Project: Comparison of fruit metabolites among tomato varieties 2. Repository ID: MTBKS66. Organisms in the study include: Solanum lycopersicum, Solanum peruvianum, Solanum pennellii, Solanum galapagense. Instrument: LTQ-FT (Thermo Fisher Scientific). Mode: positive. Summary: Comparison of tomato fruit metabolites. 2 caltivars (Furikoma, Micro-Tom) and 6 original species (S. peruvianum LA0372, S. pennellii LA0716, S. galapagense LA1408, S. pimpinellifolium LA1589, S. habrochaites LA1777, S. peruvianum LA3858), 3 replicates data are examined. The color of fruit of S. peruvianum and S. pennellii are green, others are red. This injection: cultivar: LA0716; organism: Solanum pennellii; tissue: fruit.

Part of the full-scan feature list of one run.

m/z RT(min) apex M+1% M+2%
355.102 17.88 9.5e6 13 1
355.103 18.09 2.5e5 - -
351.129 18.30 2.6e5 - -
235.181 18.39 3.2e5 - -
472.245 18.39 2.4e5 24 -
707.183 18.42 2.0e5 29 -
376.038 18.51 3.5e5 - -
355.103 18.57 1.3e6 15 2
709.200 18.57 4.6e5 31 7
420.223 18.62 5.2e5 16 -
387.202 18.66 1.6e6 19 2
378.036 18.78 3.5e5 14 29
609.283 18.78 3.1e5 - -
235.181 18.86 3.1e5 - -
693.350 18.89 1.0e6 36 -
695.365 18.98 3.6e7 34 6
348.689 18.98 7.2e5 - -
743.208 19.05 4.3e6 36 9
743.191 19.08 3.7e5 32 -
743.222 19.08 1.9e5 - -
743.182 19.11 2.2e5 - -
235.181 19.13 3.0e5 15 -
376.039 19.19 3.5e5 - -
235.181 19.19 3.4e5 13 -
378.036 19.22 3.4e5 - -
693.351 19.30 4.0e5 31 -
235.181 19.32 3.2e5 14 -
609.282 19.40 3.3e5 34 7
420.223 19.40 3.3e5 15 -
169.152 19.43 4.5e5 - -
296.270 19.46 5.8e5 - -
169.152 19.49 8.4e5 - -
189.665 19.49 3.1e5 - -
525.779 19.52 1.2e6 56 -
594.402 19.52 8.8e5 35 -
1050.555 19.52 8.7e5 57 14
635.810 19.52 6.2e5 59 -
814.464 19.52 5.5e5 37 -
457.157 19.52 3.0e5 - -
533.777 19.59 8.0e5 - -
610.399 19.59 3.2e5 43 -
376.039 19.62 3.0e5 - -
553.776 19.66 7.5e5 - -
650.395 19.66 6.2e5 - -
1106.554 19.66 5.9e5 - -
468.764 19.69 4.2e5 - -
936.529 19.69 3.8e5 - -
828.446 19.72 1.3e6 42 10
1284.613 19.72 1.3e6 94 -
642.804 19.72 1.2e6 66 -
543.299 19.75 8.0e5 59 -
534.788 19.79 8.4e6 60 -
612.416 19.79 4.0e6 36 -
1068.579 19.79 3.4e6 64 -
534.781 19.79 1.8e6 - -
457.160 19.79 1.1e6 6 -
453.759 19.79 7.5e5 - -
1068.550 19.79 5.3e5 - -
450.363 19.79 4.2e5 - -
713.039 19.79 2.7e5 - -
619.217 19.79 2.6e5 18 -
235.182 19.79 2.2e5 - -
562.783 19.82 4.0e5 53 -
524.776 19.82 3.6e5 - -
534.775 19.82 2.8e5 - -
731.382 19.82 2.4e5 - -
525.780 19.86 6.6e5 - -
668.410 19.86 2.8e5 17 -
1124.571 19.86 2.0e5 50 -
595.412 19.90 4.1e5 - -
726.386 19.90 3.1e5 - -
570.782 19.90 1.9e5 - -
554.785 19.93 6.8e6 61 -
652.412 19.93 4.7e6 38 5
1108.575 19.93 4.5e6 61 17
739.383 19.93 1.6e6 102 -
490.359 19.93 3.8e5 - -
563.300 19.93 3.2e5 56 -
562.786 19.93 2.9e5 73 -
976.530 19.96 3.5e5 - -
378.038 19.99 2.8e5 - -
902.526 20.05 4.3e5 51 -
611.164 20.11 6.3e6 28 5
1050.565 20.11 5.5e6 60 19
525.781 20.11 5.1e6 56 -
594.406 20.11 3.8e6 37 6
830.869 20.11 8.5e5 82 -
525.774 20.11 7.7e5 60 -
594.397 20.11 5.5e5 37 -
1051.075 20.11 5.2e5 22 -
700.712 20.11 5.1e5 111 -
432.352 20.11 3.8e5 21 -
444.756 20.11 3.4e5 36 -
888.512 20.11 1.9e5 37 -
534.297 20.14 2.0e5 51 -
535.279 20.17 2.5e5 - -
533.262 20.20 5.0e5 15 -
1034.565 20.23 3.5e5 56 -
902.516 20.25 7.2e5 46 13
450.141 20.25 2.4e5 22 -
376.040 20.28 3.4e5 14 108
609.285 20.28 2.7e5 34 7
740.462 20.31 2.7e5 31 -
516.775 20.38 5.6e5 48 -
576.393 20.38 5.1e5 30 -
1106.552 20.41 9.2e5 55 -
553.776 20.41 8.7e5 63 -
650.394 20.41 8.5e5 34 -
525.781 20.53 2.2e6 53 -
594.406 20.53 1.4e6 38 -
1050.566 20.53 1.4e6 70 18
457.158 20.53 7.2e5 15 -
517.785 20.56 3.4e6 57 -
578.410 20.56 3.0e6 40 -
1052.581 20.56 2.7e6 56 -
1034.577 20.56 5.5e5 41 -
696.049 20.56 3.6e5 - -
562.279 20.56 3.0e5 - -
666.395 20.56 2.7e5 - -
1122.558 20.56 2.5e5 - -
295.104 20.56 2.0e5 - -
562.783 20.59 4.5e5 - -
720.382 20.59 2.1e5 - -
714.716 20.62 3.9e5 140 -
490.358 20.62 3.4e5 - -
376.042 20.62 2.1e5 - -
554.785 20.65 8.9e6 59 -
1108.576 20.65 6.6e6 69 52
652.413 20.65 6.3e6 41 -
740.053 20.65 3.0e6 79 -
457.160 20.65 1.6e6 10 -
554.777 20.65 1.1e6 61 -
563.300 20.65 3.6e5 36 -
744.715 20.65 3.1e5 87 -
739.370 20.65 2.8e5 72 -
295.104 20.65 2.6e5 - -
555.774 20.65 2.2e5 105 -
1110.092 20.68 6.9e5 - -
560.768 20.68 3.2e5 - -
619.216 20.68 2.6e5 23 -
636.417 20.72 1.9e6 34 -
1111.094 20.72 1.3e6 136 -
564.308 20.72 5.3e5 59 -
655.435 20.72 4.3e5 - -
976.528 20.72 2.7e5 54 -
474.767 20.72 2.0e5 - -
960.528 20.75 8.9e5 43 12
654.426 20.75 4.9e5 - -
563.285 20.75 3.1e5 - -
668.406 20.78 3.6e5 23 -
235.182 20.85 3.3e5 - -
376.040 20.85 3.0e5 - -
609.287 20.85 2.6e5 32 -
480.746 20.91 1.9e5 51 -
561.774 20.94 6.8e6 57 -
1122.551 20.94 6.0e6 64 21
666.391 20.94 5.2e6 38 -
748.703 20.94 3.3e6 123 -
561.766 20.94 1.0e6 58 -
457.160 20.94 9.3e5 - -
268.204 20.94 5.9e5 - -
1124.064 20.94 4.2e5 - -
960.500 20.94 2.7e5 40 18
376.042 20.94 2.4e5 - -
378.039 20.98 2.0e5 - -
555.795 20.98 2.0e5 - -
1030.538 21.01 4.1e5 - -
974.502 21.04 3.7e5 - -
235.181 21.07 3.5e5 - -
595.168 21.10 2.9e5 27 -
609.283 21.16 2.9e5 - -
1032.542 21.28 2.3e6 53 18
576.391 21.28 9.0e5 25 4
516.774 21.28 8.4e5 50 -
1032.507 21.28 2.9e5 47 -
505.135 21.37 5.8e5 21 -
427.197 21.37 4.3e5 20 -
235.181 21.37 3.4e5 14 -
182.190 21.49 2.9e5 - -
371.207 21.62 9.3e5 18 -
378.036 21.62 3.7e5 12 3
376.039 21.62 3.7e5 - -
1062.557 21.68 3.7e5 52 17
531.781 21.68 2.3e5 24 -
507.152 21.71 6.2e5 28 -
235.181 21.73 3.4e5 - -
376.041 21.73 3.2e5 - -
545.768 21.73 2.0e5 - -
554.294 21.73 2.0e5 47 -
935.498 21.73 1.9e5 43 -
1090.559 21.76 2.3e6 62 20
545.779 21.76 2.3e6 65 -
634.400 21.76 1.9e6 37 -
507.155 21.76 4.0e5 43 -
942.523 21.76 2.5e5 51 -
561.794 21.82 5.5e5 61 -
1122.592 21.82 3.8e5 56 -
489.145 21.85 4.1e5 - -
1032.554 21.88 1.4e7 65 21
516.776 21.88 1.0e7 51 -
